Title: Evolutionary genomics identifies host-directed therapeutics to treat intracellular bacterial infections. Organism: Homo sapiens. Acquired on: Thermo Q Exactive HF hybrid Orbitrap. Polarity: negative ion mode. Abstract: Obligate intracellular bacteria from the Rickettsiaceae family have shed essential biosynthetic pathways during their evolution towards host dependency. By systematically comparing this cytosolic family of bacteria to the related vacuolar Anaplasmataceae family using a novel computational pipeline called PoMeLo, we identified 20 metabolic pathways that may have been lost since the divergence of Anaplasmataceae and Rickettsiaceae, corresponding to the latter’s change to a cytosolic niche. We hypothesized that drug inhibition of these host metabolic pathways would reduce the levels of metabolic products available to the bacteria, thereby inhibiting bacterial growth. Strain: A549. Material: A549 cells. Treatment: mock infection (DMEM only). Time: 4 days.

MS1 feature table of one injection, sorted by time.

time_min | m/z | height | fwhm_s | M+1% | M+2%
9.21 | 1529.963 | 3.8e5 | 7 | - | -
9.21 | 1426.777 | 3.3e5 | 5 | - | -
9.21 | 356.510 | 3.2e5 | 7 | 45 | -
9.21 | 356.760 | 2.9e5 | 7 | - | -
9.22 | 928.740 | 2.3e5 | 9 | - | -
9.23 | 1476.998 | 1.1e6 | 10 | - | -
9.23 | 670.629 | 3.7e5 | 5 | 47 | 42
9.23 | 1463.931 | 2.5e5 | 4 | - | -
9.23 | 1511.961 | 2.4e5 | 8 | - | -
9.24 | 1530.968 | 3.7e5 | 6 | 57 | -
9.24 | 966.790 | 2.4e5 | 3 | - | -
9.24 | 833.458 | 2.2e5 | 5 | - | -
9.25 | 697.648 | 1.5e6 | 5 | 48 | 14
9.25 | 850.473 | 9.7e5 | 5 | 44 | 16
9.25 | 719.668 | 8.2e5 | 5 | - | -
9.25 | 1361.950 | 2.7e5 | 8 | 68 | -
9.26 | 1475.991 | 1.4e6 | 12 | - | -
9.26 | 676.662 | 4.9e5 | 5 | - | -
9.26 | 1510.959 | 2.4e5 | 7 | - | -
9.26 | 836.456 | 8.4e5 | 5 | 45 | -
9.26 | 1532.946 | 2.1e5 | 10 | 67 | -
9.27 | 950.434 | 2.4e5 | 4 | 58 | -
9.28 | 712.639 | 8.8e5 | 5 | 48 | 39
9.29 | 301.794 | 6.8e5 | 3 | - | -
9.29 | 930.754 | 2.4e5 | 8 | 56 | -
9.29 | 725.495 | 5.8e5 | 7 | 96 | -
9.29 | 1555.981 | 2.3e5 | 8 | 73 | 48
9.29 | 1536.975 | 1.9e5 | 7 | - | -
9.30 | 1409.947 | 3.0e5 | 7 | 93 | -
9.30 | 944.771 | 2.6e5 | 8 | 57 | -
9.31 | 707.492 | 2.2e5 | 6 | - | -
9.32 | 645.451 | 1.8e5 | 20 | - | -
9.32 | 1498.960 | 1.8e5 | 6 | - | -
9.33 | 863.694 | 5.8e5 | 5 | 62 | 26
9.33 | 706.488 | 4.9e5 | 6 | 100 | -
9.33 | 918.755 | 2.0e5 | 6 | 62 | 30
9.34 | 1517.964 | 2.5e5 | 7 | 81 | 52
9.35 | 804.467 | 1.5e6 | 5 | 44 | 14
9.35 | 507.515 | 1.2e6 | 6 | 39 | -
9.35 | 840.687 | 6.6e5 | 6 | 51 | -
9.35 | 1465.003 | 2.4e5 | 8 | - | -
9.36 | 1499.992 | 4.7e5 | 7 | 92 | 95
9.36 | 509.352 | 1.8e5 | 10 | - | -
9.37 | 369.241 | 2.0e5 | 12 | - | -
9.37 | 822.615 | 9.0e5 | 7 | 62 | 28
9.37 | 367.244 | 6.0e5 | 11 | - | -
9.37 | 675.391 | 3.4e5 | 7 | 47 | 27
9.37 | 795.597 | 2.3e5 | 8 | 48 | 52
9.37 | 633.344 | 2.1e5 | 8 | 60 | -
9.38 | 394.263 | 8.1e5 | 8 | 24 | -
9.38 | 626.548 | 1.8e5 | 8 | 49 | -
9.39 | 780.568 | 7.6e5 | 8 | 65 | 27
9.39 | 1461.978 | 7.1e5 | 5 | 84 | -
9.39 | 508.350 | 5.5e5 | 8 | - | -
9.39 | 586.328 | 2.3e5 | 5 | 33 | -
9.39 | 894.654 | 2.0e5 | 5 | - | -
9.39 | 598.517 | 1.9e5 | 7 | - | -
9.40 | 301.787 | 2.3e5 | 2 | - | -
9.40 | 1359.971 | 2.1e5 | 6 | 99 | 39
9.42 | 1397.947 | 6.1e5 | 5 | 84 | -
9.43 | 1504.029 | 4.5e5 | 6 | 80 | -
9.43 | 1349.949 | 2.4e5 | 4 | 72 | -
9.44 | 301.793 | 7.2e5 | 3 | - | -
9.44 | 1505.952 | 2.3e5 | 5 | 89 | 53
9.45 | 700.989 | 7.0e5 | 7 | 21 | -
9.46 | 493.360 | 3.0e5 | 18 | 41 | -
9.46 | 350.496 | 2.1e5 | 8 | 52 | -
9.46 | 350.747 | 2.1e5 | 8 | - | -
9.46 | 1466.023 | 6.2e5 | 6 | 83 | -
9.46 | 345.137 | 1.8e5 | 9 | - | -
9.47 | 715.000 | 5.5e5 | 6 | - | -
9.47 | 1406.997 | 2.1e5 | 5 | - | -
9.48 | 700.487 | 9.7e5 | 7 | 43 | -
9.48 | 1412.985 | 2.0e5 | 6 | - | -
9.49 | 1428.206 | 5.8e5 | 7 | 85 | 35
9.49 | 1468.025 | 3.3e5 | 6 | - | -
9.49 | 893.683 | 3.0e5 | 4 | - | -
9.49 | 316.104 | 3.0e5 | 18 | - | -
9.49 | 708.688 | 8.2e5 | 5 | - | -
9.49 | 356.999 | 7.7e5 | 7 | 43 | -
9.49 | 301.796 | 7.3e5 | 4 | - | -
9.49 | 357.250 | 7.0e5 | 7 | - | -
9.49 | 357.014 | 5.4e5 | 7 | 45 | -
9.49 | 357.264 | 5.0e5 | 7 | 25 | -
9.49 | 1533.981 | 2.4e5 | 12 | - | -
9.49 | 717.571 | 1.8e5 | 10 | - | -
9.50 | 1427.788 | 5.4e5 | 7 | 92 | -
9.50 | 691.673 | 2.4e5 | 5 | - | -
9.50 | 715.502 | 2.3e5 | 3 | - | -
9.50 | 621.474 | 1.9e5 | 8 | - | -
9.50 | 692.677 | 1.8e5 | 4 | - | -
9.51 | 694.673 | 6.1e5 | 5 | 57 | -
9.52 | 709.692 | 4.8e5 | 5 | 28 | -
9.52 | 383.175 | 2.3e5 | 13 | - | -
9.52 | 935.731 | 2.2e5 | 8 | - | -
9.52 | 946.750 | 2.1e5 | 5 | 69 | -
9.53 | 1532.982 | 4.3e5 | 11 | - | -
9.53 | 1427.830 | 4.3e5 | 7 | 87 | -
9.53 | 1465.948 | 3.9e5 | 7 | 64 | 48
9.53 | 759.619 | 2.2e5 | 5 | - | -
9.54 | 960.765 | 3.6e5 | 4 | 57 | -
9.54 | 1513.976 | 2.8e5 | 13 | - | -
9.54 | 581.527 | 1.9e5 | 10 | - | -
9.54 | 727.005 | 9.5e5 | 7 | 44 | -
9.56 | 301.787 | 6.6e5 | 4 | - | -
9.56 | 1512.974 | 3.0e5 | 13 | - | -
9.56 | 363.503 | 2.2e5 | 7 | 54 | -
9.57 | 1027.844 | 3.8e5 | 6 | 38 | -
9.57 | 986.781 | 2.5e5 | 7 | 84 | 38
9.57 | 726.504 | 9.4e5 | 7 | - | -
9.58 | 1531.979 | 4.2e5 | 13 | - | -
9.58 | 972.766 | 2.4e5 | 6 | - | -
9.58 | 1534.962 | 2.3e5 | 8 | 65 | 35
9.58 | 363.754 | 2.0e5 | 7 | - | -
9.59 | 1557.997 | 2.8e5 | 7 | - | -
9.59 | 1539.992 | 1.8e5 | 8 | 70 | -
9.60 | 1491.964 | 2.4e5 | 6 | - | -
9.61 | 1389.980 | 3.4e5 | 7 | 95 | 44
9.61 | 1538.988 | 2.1e5 | 8 | - | -
9.62 | 1559.001 | 2.9e5 | 7 | 54 | -
9.63 | 1437.978 | 3.4e5 | 7 | 90 | -
9.64 | 1415.997 | 1.7e6 | 8 | 87 | 41
9.64 | 1504.019 | 5.2e5 | 8 | - | -
9.64 | 748.647 | 2.2e5 | 11 | - | -
9.64 | 740.013 | 2.2e5 | 5 | - | -
9.65 | 301.796 | 3.0e5 | 2 | - | -
9.66 | 792.682 | 5.1e5 | 6 | 34 | -
9.66 | 768.638 | 3.3e5 | 7 | 46 | 19
9.66 | 1502.009 | 8.6e5 | 7 | 91 | -
9.66 | 301.792 | 4.7e5 | 3 | - | -
9.66 | 675.391 | 3.4e5 | 13 | - | -
9.66 | 894.654 | 2.0e5 | 10 | 90 | -
9.66 | 626.549 | 1.9e5 | 9 | 46 | -
9.66 | 739.512 | 1.8e5 | 7 | 63 | -
9.67 | 822.615 | 1.1e6 | 11 | 63 | -
9.67 | 1446.024 | 2.9e5 | 7 | - | -
9.67 | 720.504 | 2.6e5 | 6 | 83 | -
9.67 | 633.344 | 2.3e5 | 16 | 48 | -
9.68 | 777.663 | 8.3e5 | 6 | 54 | 17
9.68 | 780.568 | 4.5e5 | 11 | 69 | 30
9.68 | 774.664 | 3.9e5 | 6 | 72 | -
9.68 | 1463.994 | 1.4e6 | 7 | 92 | 47
9.68 | 791.679 | 9.8e5 | 6 | - | -
9.68 | 508.350 | 4.7e5 | 14 | 43 | -
9.68 | 794.653 | 3.5e5 | 6 | 55 | 21
9.69 | 586.328 | 2.0e5 | 12 | 42 | -
9.69 | 884.714 | 1.9e5 | 7 | 73 | -
9.69 | 767.634 | 1.8e5 | 5 | - | -
9.70 | 1506.043 | 2.1e5 | 8 | 105 | 49
9.71 | 824.618 | 3.2e5 | 11 | - | -
9.71 | 1545.998 | 2.0e5 | 8 | 94 | 60
9.72 | 472.240 | 2.5e5 | 6 | - | -
9.74 | 1468.030 | 7.9e5 | 7 | 82 | 48
9.74 | 1388.002 | 3.6e5 | 7 | 88 | -
9.74 | 862.686 | 8.6e5 | 6 | 67 | 25
9.74 | 765.663 | 4.9e5 | 11 | 51 | -
9.74 | 751.647 | 4.2e5 | 11 | 50 | -
9.74 | 301.790 | 3.9e5 | 1 | - | -
9.77 | 722.705 | 7.4e5 | 5 | 45 | 13
9.77 | 705.689 | 2.3e5 | 4 | 42 | -
9.77 | 1510.958 | 2.0e5 | 5 | 87 | 49
9.77 | 1507.974 | 2.4e5 | 5 | 112 | 58
9.77 | 1377.980 | 2.4e5 | 5 | 76 | -
9.78 | 708.689 | 5.6e5 | 5 | 44 | 16
9.78 | 1408.010 | 4.1e5 | 6 | - | -
9.78 | 1490.003 | 2.3e5 | 6 | - | -
9.79 | 701.494 | 3.0e5 | 5 | 100 | -
9.79 | 1536.973 | 1.9e5 | 11 | - | -
9.80 | 881.478 | 9.5e5 | 5 | 48 | 16
9.80 | 878.504 | 6.7e5 | 5 | 46 | 12
9.80 | 864.489 | 6.2e5 | 5 | 46 | 13
9.80 | 1534.999 | 1.9e5 | 8 | - | -
9.80 | 1514.990 | 1.8e5 | 7 | - | -
9.81 | 301.795 | 4.8e5 | 1 | - | -
9.82 | 714.504 | 4.1e5 | 6 | 83 | -
9.82 | 1533.992 | 2.4e5 | 8 | - | -
9.85 | 301.794 | 5.9e5 | 4 | - | -
9.85 | 364.022 | 2.0e5 | 7 | - | -
9.85 | 1457.246 | 1.8e5 | 3 | - | -
9.86 | 727.511 | 1.0e6 | 7 | 98 | -
9.86 | 1560.011 | 5.9e5 | 8 | 79 | 44
9.86 | 1542.009 | 3.3e5 | 8 | - | -
9.86 | 364.007 | 3.0e5 | 7 | 44 | -
9.86 | 364.258 | 2.5e5 | 7 | 23 | -
9.86 | 1535.979 | 2.1e5 | 11 | - | -
9.86 | 1455.814 | 1.9e5 | 6 | 103 | -
9.86 | 364.273 | 1.8e5 | 7 | - | -
9.87 | 301.789 | 5.4e5 | 6 | - | -
9.88 | 832.498 | 5.5e5 | 5 | 56 | 13
9.88 | 1493.973 | 3.5e5 | 7 | 77 | 46
9.88 | 1541.005 | 3.6e5 | 8 | - | -
9.90 | 1562.991 | 3.0e5 | 9 | 78 | 43
9.91 | 1482.042 | 1.5e6 | 8 | 94 | 41
9.91 | 795.597 | 3.2e5 | 20 | - | -
9.92 | 1504.026 | 3.5e5 | 7 | - | -
9.92 | 1506.033 | 2.4e5 | 4 | - | -
9.93 | 1446.035 | 2.5e5 | 7 | 42 | -
9.94 | 1505.029 | 3.1e5 | 7 | - | -
9.95 | 796.599 | 1.8e5 | 12 | - | -
9.95 | 797.595 | 1.7e5 | 11 | 39 | -
9.96 | 1418.013 | 3.2e5 | 9 | 87 | 44
9.96 | 561.304 | 2.1e5 | 11 | - | -
9.96 | 535.547 | 6.0e5 | 5 | 37 | 10
9.96 | 1444.028 | 5.4e5 | 9 | 96 | -
10.00 | 586.328 | 2.0e5 | 26 | - | -
10.01 | 1492.025 | 2.4e5 | 6 | 76 | -
10.01 | 1470.044 | 6.3e5 | 7 | 101 | 47
10.05 | 806.628 | 2.9e5 | 34 | - | -
10.11 | 821.644 | 3.2e5 | 43 | - | -
10.11 | 1454.010 | 3.3e5 | 7 | - | -
10.12 | 938.711 | 1.8e5 | 10 | - | -
10.14 | 964.727 | 2.8e5 | 9 | 64 | 24
10.15 | 1432.029 | 1.0e6 | 7 | 83 | 41
10.15 | 1458.043 | 9.8e5 | 7 | - | -
10.16 | 1455.014 | 2.9e5 | 7 | - | -
10.17 | 1481.028 | 2.6e5 | 7 | - | -
10.17 | 759.618 | 2.0e5 | 23 | - | -
10.17 | 1459.047 | 8.3e5 | 7 | 52 | -
10.17 | 1484.059 | 5.9e5 | 7 | 89 | -
10.17 | 1506.042 | 2.2e5 | 6 | 68 | -
10.18 | 767.679 | 2.2e5 | 6 | 55 | -
10.20 | 1486.066 | 2.5e5 | 7 | - | -
10.22 | 776.679 | 2.5e5 | 6 | 50 | -
10.23 | 793.695 | 5.4e5 | 6 | 56 | 24
10.23 | 779.679 | 5.4e5 | 6 | 45 | 19
10.25 | 862.789 | 2.0e5 | 5 | 56 | -
10.30 | 906.536 | 5.3e5 | 4 | 56 | 20
10.30 | 892.521 | 5.1e5 | 4 | 56 | 13
10.31 | 472.240 | 4.0e5 | 48 | - | -
10.32 | 410.162 | 2.6e5 | 30 | - | -
10.33 | 968.671 | 1.9e5 | 40 | 75 | -
10.36 | 1016.758 | 1.9e5 | 6 | - | -
10.38 | 860.530 | 2.1e5 | 4 | 48 | -
10.43 | 890.711 | 2.4e5 | 9 | - | -
10.43 | 916.726 | 2.2e5 | 22 | - | -
10.44 | 862.789 | 2.0e5 | 5 | - | -
10.45 | 1095.907 | 2.2e5 | 6 | 73 | -
10.45 | 1135.937 | 1.9e5 | 6 | 75 | 37
10.46 | 1109.923 | 2.5e5 | 7 | 84 | 39
10.48 | 850.636 | 2.7e5 | 39 | - | -
10.50 | 939.724 | 3.9e5 | 6 | 77 | 46
10.51 | 563.578 | 2.7e5 | 6 | 48 | -
10.53 | 966.743 | 5.5e5 | 8 | 84 | -
10.54 | 992.759 | 5.9e5 | 7 | 67 | -
10.54 | 965.740 | 3.6e5 | 7 | - | -
10.59 | 243.953 | 2.2e5 | 45 | - | -
10.61 | 919.712 | 3.2e5 | 41 | - | -
10.62 | 396.146 | 2.9e5 | 34 | - | -
10.67 | 915.724 | 1.8e5 | 8 | - | -
10.68 | 968.757 | 4.1e5 | 13 | - | -
10.69 | 942.742 | 3.9e5 | 10 | 64 | -
10.69 | 849.634 | 3.7e5 | 49 | - | -
10.70 | 917.725 | 1.8e5 | 10 | - | -
10.71 | 615.540 | 2.7e5 | 21 | - | -
10.71 | 941.738 | 2.5e5 | 7 | - | -
10.72 | 379.157 | 4.4e5 | 118 | - | -
10.72 | 969.759 | 2.8e5 | 13 | - | -
10.73 | 230.049 | 1.7e5 | 8 | - | -
10.74 | 234.976 | 2.1e5 | 16 | - | -
10.74 | 374.273 | 2.3e5 | 12 | - | -
10.74 | 934.567 | 1.8e5 | 5 | 59 | -
10.75 | 995.775 | 2.7e5 | 17 | - | -
10.75 | 409.245 | 2.3e5 | 11 | 31 | -
10.75 | 674.486 | 2.0e5 | 22 | - | -
10.76 | 645.451 | 2.4e5 | 42 | - | -
10.77 | 378.154 | 1.6e6 | 21 | - | -
10.77 | 399.190 | 3.1e5 | 10 | - | -
10.77 | 893.727 | 2.3e5 | 9 | - | -
10.77 | 699.499 | 2.2e5 | 46 | - | -
10.77 | 407.284 | 2.2e5 | 9 | - | -
10.77 | 271.091 | 1.8e5 | 10 | - | -
10.77 | 311.206 | 1.8e5 | 7 | - | -
10.77 | 445.261 | 4.2e5 | 24 | - | -
10.77 | 673.482 | 4.1e5 | 74 | - | -
10.77 | 268.117 | 2.1e5 | 12 | - | -
10.77 | 993.769 | 1.8e5 | 8 | - | -
10.78 | 387.027 | 4.0e5 | 12 | - | -
10.78 | 239.129 | 1.8e5 | 10 | - | -
10.78 | 332.270 | 1.7e5 | 24 | - | -
10.79 | 891.725 | 3.6e5 | 8 | - | -
10.79 | 901.753 | 3.0e5 | 6 | 53 | -
10.79 | 421.300 | 2.7e5 | 9 | 33 | -
10.80 | 994.773 | 3.6e5 | 12 | - | -
10.80 | 523.002 | 2.5e5 | 9 | - | -
10.80 | 310.202 | 7.8e5 | 11 | - | -
10.80 | 305.023 | 4.1e5 | 12 | - | -
10.80 | 967.754 | 2.5e5 | 17 | - | -
10.80 | 301.788 | 2.1e5 | 5 | - | -
10.81 | 892.728 | 3.1e5 | 9 | - | -
10.82 | 918.743 | 5.9e5 | 9 | 40 | -
10.82 | 1123.938 | 1.9e5 | 7 | - | -
10.83 | 671.467 | 2.4e5 | 18 | - | -
10.83 | 1111.938 | 2.3e5 | 6 | 79 | -
10.84 | 1137.953 | 2.5e5 | 7 | 87 | 37
10.85 | 1097.922 | 2.1e5 | 5 | 79 | -
10.87 | 917.741 | 2.6e5 | 9 | - | -
10.87 | 301.793 | 1.8e5 | 8 | - | -
10.90 | 1020.788 | 2.3e5 | 7 | - | -
10.90 | 445.222 | 1.8e5 | 34 | - | -
10.90 | 944.758 | 4.6e5 | 15 | 62 | -
10.94 | 831.658 | 2.7e5 | 72 | - | -
10.96 | 943.753 | 2.0e5 | 11 | - | -
10.97 | 894.685 | 1.8e5 | 26 | - | -
10.98 | 891.680 | 1.2e6 | 72 | - | -
10.99 | 396.146 | 3.4e5 | 14 | - | -
11.00 | 877.665 | 5.3e5 | 78 | - | -
11.00 | 970.774 | 4.9e5 | 11 | 74 | 38
11.00 | 410.162 | 2.2e5 | 15 | - | -
11.01 | 832.660 | 2.0e5 | 65 | - | -
11.03 | 1108.870 | 1.9e5 | 6 | 67 | 32
11.03 | 243.953 | 2.5e5 | 13 | - | -
11.05 | 996.789 | 3.6e5 | 10 | - | -
11.06 | 920.712 | 3.1e5 | 19 | - | -
11.07 | 952.763 | 2.8e5 | 5 | 67 | 28
11.08 | 1022.805 | 3.0e5 | 7 | 82 | -
11.09 | 878.668 | 4.0e5 | 55 | - | -
11.09 | 997.792 | 2.9e5 | 10 | 44 | -
11.09 | 925.744 | 1.8e5 | 6 | 86 | -
11.13 | 894.742 | 2.5e5 | 6 | 63 | -
11.14 | 903.769 | 3.6e5 | 4 | - | -
11.14 | 301.788 | 1.8e5 | 3 | - | -
11.15 | 375.179 | 5.7e5 | 12 | - | -
11.16 | 310.202 | 1.1e6 | 9 | 19 | -
11.16 | 344.979 | 6.3e5 | 12 | - | -
11.16 | 527.448 | 3.5e5 | 11 | - | -
11.16 | 421.299 | 3.5e5 | 7 | 30 | -
11.16 | 893.739 | 2.9e5 | 8 | - | -
11.16 | 349.236 | 2.1e5 | 12 | - | -
11.16 | 468.315 | 2.1e5 | 6 | - | -
11.16 | 266.213 | 2.0e5 | 7 | - | -
11.17 | 291.008 | 8.6e5 | 11 | - | -
11.17 | 920.759 | 6.4e5 | 8 | 65 | -
11.17 | 351.252 | 5.1e5 | 42 | - | -
11.17 | 929.784 | 5.0e5 | 6 | 63 | -
11.17 | 242.176 | 4.6e5 | 8 | 23 | -
11.17 | 323.220 | 4.6e5 | 14 | 22 | -
11.17 | 305.023 | 3.9e5 | 14 | - | -
11.17 | 268.117 | 2.9e5 | 8 | - | -
11.17 | 440.284 | 2.0e5 | 6 | - | -
11.17 | 904.771 | 2.0e5 | 6 | - | -
11.17 | 284.991 | 1.9e5 | 13 | - | -
11.18 | 358.995 | 1.2e6 | 13 | 12 | -
11.18 | 373.011 | 9.8e5 | 11 | 14 | -
11.18 | 276.992 | 8.1e5 | 11 | - | -
11.18 | 361.163 | 4.1e5 | 12 | - | -
11.18 | 262.021 | 3.3e5 | 10 | - | -
11.18 | 363.252 | 3.3e5 | 18 | - | -
11.18 | 262.976 | 2.7e5 | 9 | - | -
11.19 | 919.756 | 5.3e5 | 7 | - | -
11.19 | 226.090 | 5.3e5 | 8 | - | -
11.19 | 338.197 | 3.5e5 | 9 | - | -
11.19 | 407.283 | 3.3e5 | 8 | 27 | -
11.19 | 455.014 | 2.7e5 | 13 | - | -
11.19 | 440.998 | 4.5e5 | 14 | - | -
11.19 | 469.266 | 3.0e5 | 9 | - | -
11.19 | 409.245 | 2.7e5 | 9 | - | -
11.19 | 232.924 | 2.7e5 | 11 | - | -
11.19 | 478.227 | 2.1e5 | 9 | - | -
11.19 | 558.329 | 1.9e5 | 9 | - | -
11.20 | 244.065 | 7.1e5 | 9 | - | -
11.20 | 230.049 | 2.2e5 | 7 | - | -
11.20 | 625.451 | 2.0e5 | 9 | 46 | -
11.21 | 399.190 | 2.7e5 | 10 | - | -
11.21 | 508.986 | 2.5e5 | 10 | - | -
11.21 | 277.181 | 2.3e5 | 64 | - | -
11.21 | 922.761 | 1.8e5 | 7 | - | -
11.21 | 337.236 | 9.0e5 | 19 | - | -
11.21 | 946.773 | 8.7e5 | 9 | 58 | 21
11.21 | 365.267 | 8.2e5 | 48 | 26 | -
11.21 | 426.982 | 3.3e5 | 12 | - | -
11.21 | 523.002 | 2.5e5 | 8 | - | -
11.22 | 587.508 | 2.8e5 | 26 | - | -
11.22 | 301.793 | 2.2e5 | 5 | - | -
11.23 | 340.211 | 1.8e5 | 26 | - | -
11.24 | 945.770 | 3.0e5 | 9 | - | -
11.26 | 893.683 | 4.6e5 | 68 | - | -
11.26 | 879.668 | 2.3e5 | 13 | - | -
11.27 | 973.792 | 3.8e5 | 12 | - | -
11.28 | 892.683 | 8.9e5 | 70 | - | -
11.32 | 972.789 | 5.0e5 | 12 | - | -
11.32 | 971.786 | 2.3e5 | 8 | - | -
11.34 | 998.805 | 4.6e5 | 10 | 74 | 27
11.36 | 936.732 | 1.8e5 | 42 | - | -
11.39 | 1024.821 | 4.0e5 | 8 | 60 | 31
11.41 | 1050.836 | 2.0e5 | 11 | - | -
11.50 | 921.771 | 2.0e5 | 6 | - | -
11.52 | 948.790 | 5.3e5 | 6 | 58 | -
11.54 | 974.805 | 5.8e5 | 7 | 59 | 23
11.55 | 947.786 | 2.6e5 | 6 | - | -
11.61 | 873.704 | 2.9e5 | 57 | - | -
11.65 | 1000.821 | 3.5e5 | 11 | - | -
11.66 | 433.255 | 2.2e5 | 12 | - | -
11.67 | 1026.836 | 3.5e5 | 9 | 72 | -
11.67 | 1003.812 | 2.2e5 | 26 | - | -
11.67 | 1076.851 | 1.9e5 | 7 | - | -
11.68 | 1053.855 | 2.3e5 | 6 | - | -
11.70 | 1052.852 | 3.3e5 | 6 | - | -
11.71 | 243.953 | 4.1e5 | 26 | - | -
11.72 | 921.715 | 2.4e5 | 42 | - | -
11.80 | 393.172 | 5.8e5 | 59 | - | -
